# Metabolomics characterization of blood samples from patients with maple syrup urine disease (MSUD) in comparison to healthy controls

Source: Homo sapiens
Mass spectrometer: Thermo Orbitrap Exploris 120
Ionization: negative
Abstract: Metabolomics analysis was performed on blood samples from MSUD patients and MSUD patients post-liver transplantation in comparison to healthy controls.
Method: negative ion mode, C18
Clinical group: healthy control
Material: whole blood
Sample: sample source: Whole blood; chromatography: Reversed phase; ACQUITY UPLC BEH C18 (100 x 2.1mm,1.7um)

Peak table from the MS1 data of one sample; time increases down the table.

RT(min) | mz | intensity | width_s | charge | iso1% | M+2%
3.19 | 899.5827 | 2.5e5 | 10 | - | - | -
3.19 | 914.5525 | 1.2e5 | 9 | - | - | -
3.19 | 888.5067 | 1.0e5 | 9 | 1 | 64 | -
3.19 | 856.6627 | 6.8e4 | 13 | - | - | -
3.19 | 171.0279 | 5.3e4 | 12 | - | - | -
3.19 | 672.5575 | 1.4e5 | 8 | - | - | -
3.19 | 934.7283 | 8.5e4 | 15 | - | - | -
3.19 | 103.0037 | 5.2e4 | 2 | - | - | -
3.19 | 728.4874 | 4.5e4 | 3 | - | - | -
3.20 | 775.5963 | 7.9e4 | 10 | - | - | -
3.20 | 239.1289 | 4.6e4 | 10 | - | - | -
3.20 | 177.0384 | 4.4e4 | 2 | - | - | -
3.20 | 127.0013 | 6.7e5 | 10 | - | - | -
3.20 | 817.5283 | 6.8e4 | 4 | - | - | -
3.20 | 846.5869 | 4.8e4 | 6 | - | - | -
3.20 | 830.6473 | 4.8e4 | 4 | - | - | -
3.21 | 760.5130 | 5.4e5 | 9 | 1 | 56 | -
3.21 | 789.6129 | 4.1e5 | 16 | - | - | -
3.21 | 507.3712 | 8.5e4 | 27 | - | - | -
3.21 | 673.5604 | 6.6e4 | 8 | - | - | -
3.21 | 850.6334 | 5.6e4 | 14 | - | - | -
3.21 | 220.9601 | 5.5e4 | 3 | - | - | -
3.21 | 227.0741 | 5.4e4 | 25 | - | - | -
3.21 | 623.5732 | 4.8e4 | 6 | - | - | -
3.21 | 898.5791 | 5.0e5 | 12 | - | - | -
3.21 | 825.5844 | 1.5e5 | 8 | - | - | -
3.21 | 82.2808 | 1.3e5 | 8 | - | - | -
3.21 | 159.1027 | 4.4e4 | 5 | - | - | -
3.22 | 120.0316 | 3.7e5 | 13 | - | - | -
3.22 | 171.1391 | 4.9e4 | 15 | - | - | -
3.22 | 901.5478 | 4.4e4 | 7 | - | - | -
3.22 | 651.5208 | 1.8e5 | 13 | - | - | -
3.22 | 803.5993 | 9.5e4 | 11 | - | - | -
3.22 | 255.2241 | 7.5e4 | 46 | - | - | -
3.22 | 797.5145 | 4.8e4 | 8 | - | - | -
3.23 | 819.6383 | 3.3e5 | 42 | - | - | -
3.23 | 464.3314 | 1.7e5 | 31 | - | - | -
3.23 | 679.5524 | 2.0e5 | 13 | - | - | -
3.23 | 777.5914 | 9.1e4 | 6 | - | - | -
3.23 | 439.3794 | 2.8e5 | 4 | 1 | 27 | -
3.23 | 802.5956 | 1.6e5 | 12 | - | - | -
3.23 | 146.0346 | 1.5e5 | 127 | - | - | -
3.23 | 474.3623 | 1.0e5 | 4 | - | - | -
3.23 | 187.0612 | 6.4e4 | 7 | - | - | -
3.24 | 892.6809 | 1.2e5 | 28 | 1 | 49 | -
3.24 | 121.0156 | 1.1e5 | 14 | - | - | -
3.24 | 582.5104 | 9.2e4 | 7 | - | - | -
3.24 | 383.3532 | 7.1e4 | 10 | - | - | -
3.24 | 173.0819 | 7.0e4 | 24 | - | - | -
3.24 | 283.2745 | 6.8e4 | 6 | - | - | -
3.24 | 781.5942 | 6.0e4 | 12 | - | - | -
3.24 | 217.0504 | 5.0e4 | 2 | - | - | -
3.24 | 168.0302 | 4.9e4 | 11 | - | - | -
3.24 | 123.0187 | 4.7e4 | 9 | - | - | -
3.24 | 79.3902 | 1.5e5 | 9 | - | - | -
3.24 | 680.5556 | 1.1e5 | 10 | - | - | -
3.24 | 213.1496 | 5.2e4 | 5 | - | - | -
3.24 | 881.5185 | 4.7e4 | 5 | - | - | -
3.25 | 854.6279 | 1.7e5 | 12 | - | - | -
3.25 | 734.4976 | 5.6e4 | 8 | - | - | -
3.25 | 79.5017 | 5.3e4 | 9 | - | - | -
3.25 | 82.3923 | 5.1e4 | 14 | - | - | -
3.25 | 730.5392 | 4.8e4 | 13 | - | - | -
3.25 | 822.5271 | 7.2e4 | 9 | - | - | -
3.25 | 185.0820 | 5.3e4 | 7 | - | - | -
3.25 | 199.1339 | 5.1e4 | 3 | - | - | -
3.25 | 201.1132 | 5.0e4 | 6 | - | - | -
3.25 | 762.5227 | 4.9e4 | 1 | - | - | -
3.25 | 882.5274 | 4.7e4 | 4 | - | - | -
3.25 | 309.1345 | 4.7e4 | 3 | - | - | -
3.25 | 116.9345 | 4.6e4 | 3 | - | - | -
3.26 | 844.6625 | 2.0e5 | 20 | - | - | -
3.26 | 829.6440 | 7.2e4 | 11 | - | - | -
3.26 | 158.9890 | 5.7e4 | 31 | - | - | -
3.26 | 651.4477 | 1.2e5 | 5 | 1 | 48 | -
3.26 | 187.1340 | 6.1e4 | 25 | - | - | -
3.27 | 831.5352 | 7.1e4 | 12 | - | - | -
3.27 | 777.5031 | 4.6e4 | 6 | - | - | -
3.27 | 854.5919 | 1.9e5 | 8 | - | - | -
3.27 | 891.6788 | 1.4e5 | 43 | - | - | -
3.27 | 465.3247 | 5.5e4 | 4 | - | - | -
3.27 | 161.9136 | 5.0e4 | 7 | - | - | -
3.27 | 843.6594 | 3.3e5 | 21 | - | - | -
3.28 | 828.5761 | 6.6e5 | 10 | 1 | 58 | -
3.28 | 716.5219 | 3.8e5 | 4 | - | - | -
3.28 | 887.5653 | 3.5e5 | 8 | - | - | -
3.28 | 830.5319 | 1.3e5 | 8 | - | - | -
3.28 | 856.5136 | 1.2e5 | 5 | - | - | -
3.28 | 718.5298 | 5.1e4 | 6 | - | - | -
3.28 | 885.5688 | 5.0e4 | 7 | - | - | -
3.28 | 204.9424 | 4.7e4 | 4 | - | - | -
3.28 | 834.5283 | 4.3e4 | 4 | - | - | -
3.28 | 775.5479 | 4.5e5 | 12 | - | - | -
3.28 | 723.4972 | 3.0e5 | 7 | 1 | 46 | 15
3.28 | 83.1703 | 2.8e5 | 10 | - | - | -
3.28 | 93.6219 | 1.3e5 | 10 | - | - | -
3.28 | 83.2818 | 1.2e5 | 10 | - | - | -
3.28 | 157.0870 | 7.0e4 | 41 | - | - | -
3.28 | 93.7334 | 6.2e4 | 8 | - | - | -
3.28 | 173.1183 | 6.1e4 | 28 | - | - | -
3.28 | 288.9943 | 4.4e4 | 5 | - | - | -
3.29 | 724.5194 | 6.6e5 | 9 | 1 | 21 | -
3.29 | 297.2436 | 1.2e5 | 63 | - | - | -
3.29 | 351.3269 | 8.3e4 | 12 | - | - | -
3.29 | 855.5947 | 8.2e4 | 16 | - | - | -
3.29 | 654.5398 | 7.0e4 | 8 | - | - | -
3.29 | 255.2417 | 6.1e4 | 5 | - | - | -
3.29 | 152.9863 | 4.8e4 | 7 | - | - | -
3.29 | 839.5562 | 4.4e4 | 4 | - | - | -
3.29 | 806.4981 | 2.9e5 | 5 | - | - | -
3.29 | 173.0455 | 7.2e4 | 46 | - | - | -
3.30 | 156.9909 | 5.5e5 | 81 | - | - | -
3.30 | 770.5344 | 7.9e4 | 10 | - | - | -
3.30 | 822.4379 | 5.0e4 | 2 | - | - | -
3.30 | 675.5199 | 4.6e4 | 4 | - | - | -
3.30 | 778.5762 | 2.5e5 | 20 | - | - | -
3.30 | 845.5671 | 1.5e5 | 7 | - | - | -
3.30 | 804.5166 | 1.5e5 | 10 | - | - | -
3.30 | 855.6311 | 8.9e4 | 12 | - | - | -
3.30 | 173.9548 | 4.6e4 | 7 | - | - | -
3.30 | 725.5032 | 4.4e4 | 3 | - | - | -
3.31 | 80.2796 | 2.9e5 | 9 | - | - | -
3.31 | 807.5018 | 1.4e5 | 5 | - | - | -
3.31 | 255.2296 | 1.1e5 | 5 | - | - | -
3.31 | 80.3911 | 1.0e5 | 9 | - | - | -
3.31 | 515.3897 | 6.3e4 | 9 | - | - | -
3.31 | 146.9625 | 5.2e4 | 11 | - | - | -
3.31 | 716.5222 | 2.9e5 | 2 | - | - | -
3.31 | 810.5081 | 1.8e5 | 5 | 1 | 45 | -
3.31 | 283.2746 | 6.1e4 | 1 | - | - | -
3.31 | 129.0557 | 6.1e4 | 5 | - | - | -
3.31 | 119.0238 | 4.6e4 | 12 | - | - | -
3.32 | 653.5365 | 1.3e5 | 14 | - | - | -
3.32 | 744.5192 | 1.2e5 | 8 | 1 | 54 | -
3.32 | 87.3926 | 6.9e4 | 9 | - | - | -
3.32 | 92.0128 | 4.6e4 | 4 | - | - | -
3.32 | 571.4368 | 4.5e4 | 5 | - | - | -
3.32 | 785.5087 | 7.1e4 | 10 | - | - | -
3.32 | 159.0663 | 5.0e4 | 3 | - | - | -
3.32 | 401.1301 | 4.4e4 | 4 | - | - | -
3.32 | 84.6206 | 3.6e5 | 2 | - | - | -
3.32 | 893.6107 | 3.0e5 | 9 | - | - | -
3.32 | 325.3113 | 1.9e5 | 5 | - | - | -
3.32 | 924.5948 | 1.0e5 | 11 | - | - | -
3.32 | 834.5862 | 6.0e4 | 5 | - | - | -
3.32 | 761.6226 | 5.2e4 | 2 | - | - | -
3.33 | 805.5199 | 8.1e4 | 9 | - | - | -
3.33 | 79.0176 | 5.4e4 | 5 | - | - | -
3.33 | 315.1815 | 4.5e4 | 10 | - | - | -
3.33 | 846.5638 | 6.1e4 | 19 | - | - | -
3.33 | 299.1492 | 5.0e4 | 8 | - | - | -
3.33 | 171.0663 | 4.5e4 | 7 | - | - | -
3.34 | 521.3849 | 1.4e5 | 5 | 1 | 33 | -
3.34 | 103.0401 | 6.8e4 | 8 | - | - | -
3.34 | 879.5953 | 5.7e4 | 8 | - | - | -
3.34 | 220.9601 | 5.2e4 | 6 | - | - | -
3.34 | 892.6073 | 5.0e5 | 9 | - | - | -
3.34 | 235.9792 | 7.2e4 | 30 | - | - | -
3.34 | 756.5868 | 6.1e4 | 21 | - | - | -
3.34 | 116.0717 | 5.6e4 | 14 | - | - | -
3.35 | 716.5189 | 1.9e5 | 4 | - | - | -
3.35 | 701.5128 | 1.7e5 | 10 | 1 | 50 | -
3.35 | 461.3638 | 1.1e5 | 5 | - | - | -
3.35 | 894.6149 | 9.7e4 | 10 | - | - | -
3.35 | 760.5299 | 8.1e4 | 7 | - | - | -
3.35 | 774.5833 | 7.9e4 | 9 | - | - | -
3.35 | 874.7096 | 5.3e4 | 3 | - | - | -
3.35 | 255.2258 | 6.1e4 | 1 | - | - | -
3.36 | 832.5707 | 6.7e4 | 11 | - | - | -
3.36 | 832.6075 | 2.3e5 | 16 | 1 | 55 | -
3.36 | 760.4920 | 1.8e5 | 5 | 1 | 54 | -
3.36 | 878.5918 | 9.9e4 | 8 | - | - | -
3.36 | 834.5187 | 8.1e4 | 4 | - | - | -
3.36 | 818.6473 | 6.3e4 | 16 | - | - | -
3.36 | 925.5956 | 5.6e4 | 14 | - | - | -
3.36 | 84.7321 | 2.9e5 | 9 | - | - | -
3.36 | 782.5341 | 1.3e5 | 23 | 1 | 57 | -
3.36 | 659.5133 | 6.6e4 | 8 | - | - | -
3.36 | 112.0517 | 5.0e4 | 68 | - | - | -
3.36 | 84.8436 | 4.7e4 | 8 | - | - | -
3.36 | 822.4381 | 4.5e4 | 2 | - | - | -
3.37 | 773.5812 | 1.4e5 | 11 | - | - | -
3.37 | 688.5462 | 8.9e4 | 8 | - | - | -
3.37 | 733.5414 | 7.3e4 | 4 | - | - | -
3.37 | 896.6385 | 5.9e4 | 16 | - | - | -
3.37 | 79.0176 | 4.3e4 | 3 | - | - | -
3.38 | 752.5250 | 1.8e5 | 8 | 1 | 57 | -
3.38 | 738.5401 | 8.6e4 | 11 | - | - | -
3.38 | 750.5771 | 5.1e4 | 8 | - | - | -
3.38 | 116.9345 | 4.8e4 | 5 | - | - | -
3.38 | 705.5191 | 3.5e5 | 5 | 1 | 42 | 14
3.38 | 468.2389 | 8.5e4 | 8 | 2 | 54 | -
3.38 | 147.0470 | 4.9e4 | 2 | - | - | -
3.39 | 84.6206 | 7.0e5 | 9 | - | - | -
3.39 | 726.5448 | 6.0e5 | 16 | 1 | 47 | -
3.39 | 731.5345 | 4.4e5 | 6 | 1 | 43 | -
3.39 | 852.6123 | 4.1e5 | 8 | 1 | 48 | -
3.39 | 764.5904 | 3.0e5 | 9 | 1 | 18 | -
3.39 | 859.5585 | 9.1e4 | 9 | 1 | 55 | -
3.39 | 141.0200 | 8.5e4 | 4 | - | - | -
3.39 | 691.5034 | 7.0e4 | 4 | - | - | -
3.39 | 185.0819 | 5.8e4 | 15 | - | - | -
3.39 | 169.0870 | 5.0e4 | 12 | - | - | -
3.39 | 687.5426 | 2.0e5 | 8 | - | - | -
3.39 | 395.3894 | 1.4e5 | 10 | - | - | -
3.39 | 185.1183 | 6.4e4 | 19 | - | - | -
3.39 | 850.6337 | 4.5e4 | 1 | - | - | -
3.40 | 83.0633 | 8.0e4 | 9 | - | - | -
3.40 | 283.2745 | 5.6e4 | 3 | - | - | -
3.40 | 839.6002 | 5.0e4 | 5 | - | - | -
3.40 | 730.5027 | 4.7e4 | 5 | - | - | -
3.40 | 317.2506 | 4.4e4 | 8 | - | - | -
3.40 | 737.5363 | 1.7e5 | 16 | - | - | -
3.40 | 481.2467 | 7.2e4 | 9 | - | - | -
3.40 | 345.2821 | 6.9e4 | 16 | - | - | -
3.40 | 541.4263 | 6.6e4 | 10 | - | - | -
3.41 | 766.5627 | 7.1e4 | 10 | - | - | -
3.41 | 396.3929 | 6.6e4 | 7 | - | - | -
3.41 | 784.5495 | 7.8e4 | 11 | - | - | -
3.41 | 754.5676 | 7.5e4 | 12 | - | - | -
3.41 | 881.5180 | 6.4e4 | 6 | 1 | 77 | -
3.41 | 739.5345 | 6.0e4 | 8 | - | - | -
3.41 | 120.0316 | 3.8e5 | 25 | - | - | -
3.41 | 749.5711 | 2.4e5 | 10 | - | - | -
3.41 | 817.6437 | 1.1e5 | 21 | - | - | -
3.41 | 728.5511 | 7.7e4 | 15 | - | - | -
3.41 | 778.5390 | 6.2e4 | 12 | - | - | -
3.41 | 810.5652 | 5.1e4 | 4 | - | - | -
3.41 | 174.9547 | 4.9e4 | 28 | - | - | -
3.42 | 838.5959 | 7.6e4 | 9 | - | - | -
3.42 | 719.4657 | 6.8e4 | 8 | - | - | -
3.42 | 453.3951 | 6.1e4 | 13 | - | - | -
3.42 | 168.0302 | 4.3e4 | 16 | - | - | -
3.42 | 812.5806 | 8.8e4 | 10 | 1 | 60 | -
3.43 | 705.5789 | 6.6e4 | 15 | - | - | -
3.43 | 743.5353 | 5.6e4 | 5 | - | - | -
3.43 | 764.5563 | 6.5e5 | 12 | 1 | 44 | -
3.43 | 701.5321 | 4.6e5 | 13 | 1 | 28 | -
3.43 | 752.5608 | 4.2e5 | 14 | 1 | 55 | -
3.43 | 794.5708 | 3.5e5 | 12 | 1 | 56 | 17
3.43 | 607.4218 | 1.7e5 | 6 | - | - | -
3.43 | 758.5341 | 1.4e5 | 8 | - | - | -
3.43 | 702.6044 | 1.2e5 | 13 | 1 | 57 | -
3.43 | 445.3689 | 1.2e5 | 5 | - | - | -
3.43 | 147.9465 | 5.4e4 | 13 | - | - | -
3.43 | 762.5088 | 5.3e4 | 3 | - | - | -
3.43 | 439.3795 | 4.9e4 | 8 | - | - | -
3.44 | 675.5202 | 1.7e5 | 8 | - | - | -
3.44 | 860.6024 | 1.4e5 | 4 | 1 | 52 | -
3.44 | 830.5721 | 6.6e4 | 8 | - | - | -
3.44 | 757.5496 | 5.6e4 | 4 | - | - | -
3.44 | 159.0663 | 5.1e4 | 6 | - | - | -
3.44 | 77.8369 | 4.4e4 | 9 | - | - | -
3.44 | 287.9943 | 3.8e5 | 82 | - | - | -
3.44 | 827.6003 | 3.5e5 | 9 | - | - | -
3.44 | 888.5743 | 2.0e5 | 6 | 1 | 53 | -
3.45 | 835.5318 | 1.0e5 | 11 | - | - | -
3.45 | 90.2833 | 8.9e4 | 8 | - | - | -
3.45 | 608.4253 | 7.3e4 | 6 | - | - | -
3.45 | 676.5887 | 6.5e4 | 14 | - | - | -
3.45 | 426.3671 | 6.2e4 | 5 | - | - | -
3.45 | 759.5375 | 6.0e4 | 8 | - | - | -
3.45 | 220.9601 | 5.3e4 | 15 | - | - | -
3.45 | 116.9209 | 4.8e4 | 21 | - | - | -
3.45 | 171.0663 | 4.5e4 | 11 | - | - | -
3.45 | 143.0212 | 6.5e4 | 26 | - | - | -
3.45 | 874.7090 | 4.7e4 | 6 | - | - | -
3.46 | 734.4769 | 6.8e4 | 5 | - | - | -
3.46 | 557.4577 | 6.7e4 | 6 | - | - | -
3.46 | 102.9378 | 4.6e4 | 2 | - | - | -
3.46 | 397.3324 | 4.4e4 | 3 | - | - | -
3.46 | 676.5239 | 8.6e4 | 8 | - | - | -
3.47 | 869.6111 | 2.2e5 | 11 | - | - | -
3.47 | 828.6046 | 9.2e4 | 8 | - | - | -
3.47 | 826.5969 | 5.7e5 | 9 | - | - | -
3.47 | 425.3638 | 2.0e5 | 7 | - | - | -
3.47 | 90.3948 | 4.4e4 | 6 | - | - | -
3.48 | 834.5268 | 2.4e5 | 10 | - | - | -
3.48 | 858.5865 | 8.0e4 | 9 | 1 | 60 | -
3.48 | 693.4504 | 7.9e4 | 5 | - | - | -
3.48 | 79.0176 | 4.7e4 | 2 | - | - | -
3.48 | 146.9625 | 4.6e4 | 9 | - | - | -
3.48 | 913.5808 | 7.3e4 | 8 | - | - | -
3.48 | 283.2745 | 5.2e4 | 3 | - | - | -
3.49 | 815.5540 | 9.3e4 | 10 | - | - | -
3.49 | 196.0252 | 6.3e4 | 33 | - | - | -
3.49 | 243.1602 | 4.7e4 | 3 | - | - | -
3.49 | 868.6073 | 3.7e5 | 11 | - | - | -
3.49 | 807.5018 | 1.3e5 | 5 | - | - | -
3.49 | 165.0408 | 1.2e5 | 4 | - | - | -
3.49 | 309.1345 | 4.5e4 | 6 | - | - | -
3.50 | 240.0593 | 7.4e4 | 8 | - | - | -
3.50 | 213.1496 | 4.4e4 | 12 | - | - | -
3.50 | 790.5603 | 5.9e4 | 7 | 1 | 62 | -
3.50 | 456.2390 | 5.6e4 | 6 | - | - | -
3.50 | 145.0506 | 5.1e4 | 20 | - | - | -
3.50 | 914.5864 | 5.1e4 | 8 | - | - | -
3.50 | 337.3113 | 4.4e4 | 6 | - | - | -
3.50 | 832.5136 | 6.0e5 | 8 | 1 | 59 | -
3.50 | 736.4938 | 1.4e5 | 12 | 1 | 49 | -
3.50 | 497.1674 | 9.7e4 | 24 | - | - | -
3.50 | 508.3497 | 6.8e4 | 10 | - | - | -
3.50 | 125.8998 | 4.4e4 | 8 | - | - | -
3.51 | 830.6271 | 1.4e5 | 9 | 1 | 54 | -
3.51 | 341.1089 | 7.1e4 | 30 | - | - | -
3.51 | 854.4954 | 5.2e4 | 5 | - | - | -
3.51 | 162.0296 | 4.4e4 | 12 | - | - | -
3.51 | 74.8316 | 4.3e4 | 6 | - | - | -
3.51 | 804.5761 | 4.1e5 | 7 | - | - | -
3.51 | 806.4980 | 2.7e5 | 5 | - | - | -
3.51 | 112.9856 | 2.0e5 | 52 | - | - | -
3.51 | 801.5848 | 1.8e5 | 8 | - | - | -
3.51 | 720.8973 | 1.4e5 | 5 | 2 | 76 | -
3.51 | 675.4874 | 1.1e5 | 7 | - | - | -
3.51 | 408.2787 | 5.2e4 | 12 | - | - | -
3.52 | 806.6217 | 5.2e4 | 9 | - | - | -
3.52 | 187.0612 | 4.7e4 | 8 | - | - | -
3.52 | 223.0283 | 1.7e5 | 9 | - | - | -
3.52 | 165.0408 | 1.3e5 | 2 | - | - | -
3.52 | 116.9345 | 5.0e4 | 7 | - | - | -
3.52 | 688.5887 | 4.4e4 | 5 | - | - | -
3.53 | 805.5798 | 2.0e5 | 7 | - | - | -
3.53 | 674.4849 | 4.8e5 | 8 | - | - | -
3.53 | 800.5812 | 3.6e5 | 7 | - | - | -
3.53 | 730.5396 | 9.6e4 | 10 | - | - | -
3.53 | 744.4975 | 9.6e4 | 5 | 1 | 58 | -
3.53 | 762.5439 | 7.9e4 | 6 | - | - | -
3.53 | 435.3148 | 6.9e4 | 18 | - | - | -
3.53 | 823.6161 | 5.9e4 | 7 | - | - | -
3.53 | 566.4790 | 4.5e4 | 4 | - | - | -
3.53 | 187.0420 | 4.3e4 | 4 | - | - | -
3.54 | 239.0597 | 3.1e5 | 10 | - | - | -
3.54 | 313.0786 | 1.9e5 | 8 | - | - | -
3.54 | 873.7063 | 8.8e4 | 13 | 1 | 51 | -
3.54 | 755.4847 | 6.8e4 | 5 | - | - | -
3.54 | 822.5653 | 5.2e4 | 6 | - | - | -
3.54 | 804.6123 | 3.9e5 | 7 | - | - | -
3.54 | 393.1717 | 5.1e4 | 7 | - | - | -
3.54 | 718.4818 | 5.0e4 | 5 | - | - | -
3.54 | 171.0299 | 5.0e4 | 26 | - | - | -
3.54 | 792.5553 | 5.4e5 | 6 | 1 | 50 | -
3.54 | 621.4376 | 8.7e4 | 6 | 1 | 53 | -
3.54 | 779.5647 | 7.0e4 | 5 | - | - | -
3.54 | 822.6141 | 7.0e4 | 13 | - | - | -
3.54 | 856.6072 | 5.5e4 | 5 | - | - | -
3.54 | 540.4634 | 5.4e4 | 4 | - | - | -
3.54 | 650.5732 | 5.4e4 | 7 | - | - | -
3.54 | 769.5482 | 4.6e4 | 5 | - | - | -
3.55 | 365.3425 | 5.7e5 | 5 | 1 | 29 | -
3.55 | 283.2743 | 4.8e4 | 2 | - | - | -
3.55 | 728.5238 | 4.6e4 | 5 | - | - | -
3.55 | 724.5295 | 5.1e5 | 5 | 1 | 46 | -
3.55 | 805.6157 | 2.1e5 | 8 | - | - | -
3.55 | 692.6202 | 9.3e4 | 9 | 1 | 59 | -
3.55 | 647.4662 | 8.9e4 | 4 | 1 | 37 | -
3.55 | 238.9688 | 7.3e4 | 35 | - | - | -
3.55 | 255.2416 | 4.8e4 | 2 | - | - | -
3.55 | 116.0717 | 4.8e4 | 14 | - | - | -
3.55 | 403.3057 | 4.8e4 | 7 | - | - | -
3.55 | 68.9957 | 4.6e4 | 12 | - | - | -
3.55 | 141.0204 | 4.4e4 | 3 | - | - | -
3.56 | 85.1715 | 7.0e4 | 5 | - | - | -
3.56 | 706.6357 | 2.1e5 | 9 | - | - | -
3.56 | 695.4659 | 1.4e5 | 3 | 1 | 44 | -
3.56 | 273.9787 | 8.6e4 | 24 | - | - | -
3.56 | 597.5296 | 7.9e4 | 5 | - | - | -
3.56 | 171.0275 | 7.4e4 | 16 | - | - | -
3.56 | 710.6136 | 7.3e4 | 7 | - | - | -
3.56 | 806.5849 | 6.2e4 | 8 | - | - | -
3.56 | 790.5958 | 5.9e4 | 6 | - | - | -
3.56 | 778.5965 | 5.5e4 | 5 | - | - | -
3.56 | 796.5496 | 4.7e4 | 5 | - | - | -
3.57 | 699.4972 | 3.9e5 | 7 | 1 | 37 | -
3.57 | 142.0203 | 2.6e5 | 50 | - | - | -
3.57 | 391.3582 | 9.8e4 | 6 | - | - | -
3.57 | 181.0718 | 6.7e4 | 17 | - | - | -
3.57 | 763.5483 | 5.2e4 | 5 | - | - | -
3.57 | 407.1875 | 4.6e4 | 9 | - | - | -
3.57 | 163.0374 | 4.4e4 | 8 | - | - | -
3.57 | 829.5350 | 4.3e4 | 3 | - | - | -
3.57 | 102.9320 | 1.8e5 | 17 | - | - | -
3.57 | 831.5957 | 1.6e5 | 8 | - | - | -
3.57 | 736.5286 | 1.5e5 | 4 | - | - | -
3.57 | 778.5619 | 1.4e5 | 7 | - | - | -
3.57 | 624.5575 | 7.6e4 | 7 | - | - | -
3.58 | 808.5136 | 1.6e5 | 9 | 1 | 44 | -
3.58 | 707.6391 | 9.1e4 | 9 | - | - | -
3.58 | 848.5425 | 9.0e4 | 5 | 1 | 56 | -
3.58 | 404.1046 | 4.5e4 | 5 | - | - | -
3.59 | 883.5342 | 6.0e5 | 4 | 1 | 49 | 14
3.59 | 830.5927 | 3.1e5 | 12 | - | - | -
3.59 | 596.5261 | 1.3e5 | 7 | - | - | -
3.59 | 838.5605 | 7.5e5 | 6 | 1 | 50 | 16
3.59 | 698.5134 | 1.5e5 | 6 | 1 | 44 | -
3.59 | 709.6102 | 1.3e5 | 7 | - | - | -
3.59 | 866.5826 | 6.8e4 | 4 | - | - | -
3.59 | 582.5105 | 5.9e4 | 7 | - | - | -
3.59 | 794.5096 | 5.4e4 | 3 | - | - | -
3.59 | 317.9769 | 5.4e4 | 25 | - | - | -
3.59 | 129.9758 | 5.2e4 | 8 | - | - | -
